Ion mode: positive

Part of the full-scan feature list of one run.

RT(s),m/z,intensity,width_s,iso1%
212,112.956,9.1e0,7,-
213,112.013,1.0e1,3,-
213,436.178,2.3e1,7,-
213,127.074,1.2e1,2,-
214,743.200,1.9e1,2,-
214,437.175,8.1e0,5,-
214,114.972,1.1e1,8,-
215,295.131,3.3e1,3,-
215,186.955,2.8e1,6,-
216,186.959,2.9e1,7,-
216,607.596,3.5e1,4,-
217,1161.286,5.9e1,3,79
217,614.131,2.9e1,3,-
217,645.100,9.1e0,4,-
217,436.170,3.0e1,6,-
217,603.123,2.3e1,4,-
217,680.054,2.0e1,6,-
217,461.106,8.3e0,4,-
218,158.002,1.7e1,11,-
219,115.965,1.3e1,19,-
220,467.111,5.6e1,5,-
220,468.125,1.7e1,3,-
223,401.151,3.1e1,5,-
224,117.941,1.1e1,4,-
224,154.987,1.1e1,4,-
224,186.956,3.0e1,9,-
225,102.013,9.1e0,5,-
225,128.952,4.6e1,77,-
225,158.006,2.4e1,5,-
225,130.013,7.2e0,8,-
227,406.162,4.1e1,4,-
227,265.151,4.1e1,3,-
227,111.984,1.0e1,4,-
227,635.066,5.7e1,7,-
227,461.102,1.5e1,5,-
227,288.020,1.0e1,2,-
228,603.133,5.8e1,7,-
228,608.608,5.6e1,3,-
228,318.033,2.3e1,8,40
228,675.094,2.3e1,5,-
